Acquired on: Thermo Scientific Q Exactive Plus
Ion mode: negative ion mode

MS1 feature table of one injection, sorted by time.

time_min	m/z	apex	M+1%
9.67	313.1085	1.4e5	20
9.68	527.2688	7.0e5	32
9.68	739.3397	6.6e5	37
9.68	423.2756	1.1e5	25
9.69	229.1447	1.7e5	13
9.69	245.1397	1.3e5	14
9.69	663.2873	1.6e5	31
9.70	605.2987	1.6e5	40
9.70	301.2024	1.4e5	16
9.72	383.1539	1.6e5	20
9.73	435.2716	1.3e5	24
9.73	418.2815	2.1e5	25
9.74	527.3233	2.3e5	30
9.74	371.1716	1.8e5	18
9.77	737.3610	1.6e5	41
9.77	271.1556	1.1e5	17
9.77	273.1711	3.6e5	-
9.78	331.1768	1.6e5	18
9.79	213.1136	1.3e5	14
9.79	623.3457	9.8e4	42
9.80	783.3890	5.5e5	35
9.80	513.3439	2.8e5	29
9.81	565.3233	3.3e5	33
9.82	499.3283	2.9e5	33
9.82	343.0827	1.3e5	20
9.82	277.1085	9.9e4	-
9.83	707.3138	1.4e5	37
9.84	413.2550	2.2e5	24
9.84	301.1661	1.6e5	19
9.85	288.1279	5.3e5	13
9.85	445.1905	4.6e5	21
9.85	276.1279	1.2e5	13
9.85	329.1974	1.1e5	19
9.86	529.3390	1.3e5	34
9.87	112.9857	1.0e6	-
9.87	336.1491	5.8e5	14
9.88	781.4095	1.3e5	39
9.88	497.3127	1.1e5	29
9.88	519.2242	1.0e5	30
9.89	462.1885	3.2e5	24
9.90	299.1868	1.5e5	15
9.90	832.3846	5.1e5	49
9.90	287.1868	3.2e5	17
9.92	468.2145	8.8e5	28
9.92	827.4167	5.6e5	42
9.92	359.1717	3.0e5	19
9.92	421.2602	1.2e5	23
9.92	463.2092	9.8e4	29
9.92	407.2808	3.0e5	29
9.92	453.2863	2.2e5	27
9.93	315.1819	2.7e5	17
9.93	450.2980	1.5e5	26
9.94	373.0967	1.0e5	22
9.95	383.1539	3.5e5	19
9.95	751.3618	9.8e4	40
9.97	311.1505	2.7e5	17
9.99	825.4371	1.0e5	48
9.99	565.3232	3.8e5	31
10.00	443.1748	4.7e5	25
10.00	469.2810	3.3e5	28
10.00	210.1138	1.7e5	11
10.00	423.2755	1.3e5	31
10.02	411.2392	3.0e5	24
10.02	477.2498	5.6e5	26
10.02	871.4693	4.4e5	42
10.02	540.2458	1.1e5	28
10.04	273.1712	2.0e5	16
10.05	303.1718	7.5e5	19
10.05	349.1773	6.7e5	19
10.05	487.2377	6.6e5	27
10.05	513.3439	3.9e5	32
10.05	413.2008	8.2e5	21
10.06	772.4119	1.3e5	37
10.06	795.3896	9.4e4	37
10.07	485.2220	1.8e5	-
10.07	431.2113	1.0e5	24
10.07	419.2443	9.6e4	31
10.08	323.1868	2.3e5	18
10.09	297.1711	1.9e5	20
10.09	257.1399	1.7e5	15
10.09	583.1826	1.7e5	35
10.10	397.1694	2.7e5	22
10.10	369.1923	1.7e5	20
10.10	301.1660	1.0e5	-
10.11	112.9857	1.0e6	-
10.11	391.2494	1.1e5	25
10.13	915.4980	4.1e5	44
10.15	450.2978	1.4e5	27
10.17	214.1453	2.7e5	15
10.17	429.1955	2.4e5	24
10.17	491.2867	2.3e5	-
10.17	504.2935	1.2e5	21
10.18	341.1974	2.7e5	18
10.18	470.2303	2.6e5	26
10.18	281.0886	2.3e5	-
10.18	225.1136	1.1e5	16
10.19	551.2692	2.1e5	31
10.19	371.2080	9.5e4	24
10.20	411.2394	9.0e5	24
10.20	538.2303	5.0e5	31
10.20	385.1874	4.1e5	20
10.20	560.2506	1.3e5	33
10.20	428.2287	1.2e5	21
10.20	543.2221	9.4e4	40
10.20	393.2653	1.3e5	28
10.21	213.1136	1.1e5	-
10.22	959.5088	3.4e5	48
10.23	303.1719	5.0e5	18
10.23	349.1774	4.4e5	21
10.23	529.2847	1.3e5	32
10.24	350.1649	3.7e5	17
10.24	605.2989	3.5e5	40
10.24	547.2954	1.1e5	25
10.24	335.1176	1.2e5	15
10.24	403.2343	1.0e5	24
10.25	381.2287	9.8e5	22
10.25	373.1873	4.7e5	18
10.27	513.3442	2.0e5	-
10.27	450.2979	2.3e5	-
10.28	511.3282	3.9e5	29
10.30	313.1662	3.5e5	17
10.30	407.2807	9.5e4	25
10.31	467.2653	4.2e5	29
10.31	1003.5364	3.1e5	49
10.31	163.0403	1.1e5	-
10.32	421.2600	5.1e5	28
10.34	355.1768	2.3e5	-
10.34	499.3285	1.2e5	37
10.35	214.1453	3.5e5	12
10.35	413.2009	1.3e5	-
10.36	225.1136	1.7e5	13
10.36	387.2031	1.3e5	24
10.38	430.2275	9.9e4	-
10.40	1047.5645	2.5e5	50
10.40	475.2342	7.1e5	26
10.41	485.2220	3.3e5	25
10.42	381.2287	6.1e5	24
10.42	347.2444	1.5e5	18
10.43	397.2059	1.9e5	24
10.43	376.1229	9.5e4	-
10.45	497.3126	3.2e5	35
10.45	299.1868	1.7e5	18
10.46	332.1542	3.5e5	18
10.46	487.2379	1.9e5	27
10.47	373.0934	2.6e5	21
10.47	469.2812	2.1e5	19
10.47	423.2756	1.1e5	32
10.48	1091.5719	2.3e5	50
10.48	482.2302	9.6e4	26
10.48	315.1607	1.0e6	20
10.49	607.3145	3.8e5	38
10.49	355.1767	3.5e5	21
10.49	605.2989	1.1e5	31
10.50	723.2875	1.2e5	38
10.52	329.2338	1.2e5	17
10.54	413.2008	6.5e5	25
10.54	373.1755	1.9e5	21
10.54	368.1830	1.3e5	-
10.56	227.1292	5.4e5	13
10.56	343.2130	5.1e5	19
10.56	529.3388	3.2e5	30
10.56	1135.5986	2.3e5	59
10.56	322.1663	2.2e5	17
10.56	339.1563	1.2e5	17
10.56	361.1774	1.2e5	24
10.56	357.1924	1.9e5	-
10.57	536.2144	2.3e5	33
10.57	558.2348	1.0e5	38
10.57	415.2164	2.2e5	24
10.58	450.2979	1.7e5	25
10.59	358.1311	9.8e4	-
10.59	487.2379	8.7e5	26
10.59	375.1212	1.0e5	-
10.60	527.3233	1.6e5	34
10.61	344.1508	2.0e5	26
10.62	485.2221	9.1e5	25
10.62	339.1818	1.3e5	25
10.63	288.1281	1.9e5	14
10.63	1179.6261	1.4e5	55
10.63	403.2706	1.3e5	27
10.64	482.2302	2.3e5	-
10.64	499.3285	1.4e5	33
10.64	162.8393	1.0e5	-
10.66	315.1817	4.8e5	16
10.66	442.2083	1.2e5	-
10.66	443.2115	9.8e4	-
10.67	407.2806	9.9e5	24
10.67	453.2862	6.0e5	27
10.67	345.2286	2.7e5	18
10.67	393.2651	2.4e5	26
10.67	275.1293	1.7e5	17
10.67	485.1855	1.4e5	31
10.67	492.2973	9.5e4	-
10.68	477.2498	2.2e5	27
10.68	430.2273	1.4e5	32
10.68	551.2687	9.5e4	28
10.70	387.2029	8.3e5	19
10.70	405.2650	7.4e5	29
10.70	451.2705	3.6e5	26
10.70	279.1606	2.5e5	17
